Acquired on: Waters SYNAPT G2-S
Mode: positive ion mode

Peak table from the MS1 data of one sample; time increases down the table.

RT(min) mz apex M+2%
16.41 786.6107 7.4e2 -
16.41 291.9940 6.3e2 -
16.41 672.5304 5.6e2 -
16.41 837.6043 5.1e2 -
16.41 635.5940 4.0e2 -
16.47 688.2082 2.4e3 -
16.47 815.6587 1.1e3 -
16.47 689.1868 8.9e2 -
16.47 761.5599 8.5e2 -
16.47 520.3331 7.1e2 -
16.47 745.5455 6.9e2 -
16.47 556.4439 6.6e2 -
16.47 225.1974 5.1e2 -
16.47 565.5633 4.4e2 -
16.47 813.5885 4.0e2 -
16.47 279.2065 3.7e2 -
16.55 815.6179 6.3e2 -
16.55 775.6175 5.5e2 -
16.55 765.6698 5.5e2 -
16.55 437.3134 5.4e2 -
16.55 413.2642 5.2e2 -
16.55 800.6181 4.4e2 -
16.61 552.6336 1.3e3 -
16.61 764.2152 1.0e3 -
16.61 830.6560 8.3e2 -
16.61 787.5910 8.0e2 -
16.61 665.4563 7.5e2 -
16.61 512.4155 7.3e2 -
16.61 733.5318 5.0e2 -
16.69 409.2813 1.2e3 -
16.69 822.7581 9.5e2 -
16.69 177.1118 8.4e2 -
16.69 341.3507 7.3e2 -
16.69 844.6955 5.9e2 -
16.69 208.0339 5.8e2 -
16.69 520.1350 5.7e2 -
16.69 774.5829 5.7e2 -
16.69 847.6904 5.6e2 -
16.69 827.6375 5.4e2 -
16.69 285.2930 5.2e2 -
16.69 717.5169 4.9e2 -
16.69 299.1609 4.5e2 -
16.74 816.6367 1.1e3 -
16.74 834.7420 8.2e2 -
16.74 224.1266 6.5e2 -
16.74 781.1461 6.5e2 -
16.74 354.2841 6.4e2 -
16.74 577.5272 5.4e2 -
16.74 547.4709 4.1e2 -
16.74 457.3025 3.2e2 -
16.74 839.2333 3.0e2 -
16.80 759.5686 9.7e2 -
16.80 652.4086 7.6e2 -
16.80 158.0950 4.4e2 -
16.88 614.1784 1.9e3 -
16.88 237.1605 9.2e2 -
16.88 842.6737 8.5e2 -
16.88 818.6773 7.3e2 -
16.88 535.4710 6.4e2 -
16.88 509.3575 5.2e2 -
16.88 176.1071 5.0e2 -
16.88 578.5176 4.7e2 -
16.88 270.3163 4.6e2 -
16.88 758.5682 4.1e2 -
16.94 459.4792 7.5e2 -
16.94 495.4398 5.9e2 -
16.94 308.0252 5.2e2 -
16.94 813.6037 4.7e2 -
16.94 731.1245 4.6e2 -
16.94 811.5836 4.4e2 -
16.94 793.7093 4.3e2 -
17.02 551.6299 4.8e3 -
17.02 206.1178 1.1e3 -
17.02 227.1995 7.6e2 -
17.02 765.5441 6.7e2 -
17.02 823.7561 6.3e2 -
17.02 796.7450 5.6e2 -
17.02 264.1963 5.5e2 -
17.02 202.1799 4.9e2 -
17.02 436.3557 4.6e2 -
17.02 228.2320 4.4e2 -
17.08 388.3934 1.2e3 -
17.08 519.1366 1.1e3 -
17.08 831.6679 8.3e2 -
17.08 600.4651 8.2e2 -
17.08 526.4279 5.5e2 -
17.08 792.7084 5.2e2 -
17.08 195.1192 4.8e2 -
17.16 309.2163 8.8e2 -
17.16 407.3327 8.6e2 -
17.16 441.3199 8.5e2 -
17.16 226.1441 6.2e2 -
17.16 808.7419 5.9e2 -
17.16 297.0457 5.5e2 -
17.16 358.0701 5.3e2 -
17.16 268.3002 5.3e2 -
17.16 773.5738 5.0e2 -
17.16 753.2343 4.8e2 -
17.16 250.1799 4.7e2 -
17.16 184.1698 4.2e2 -
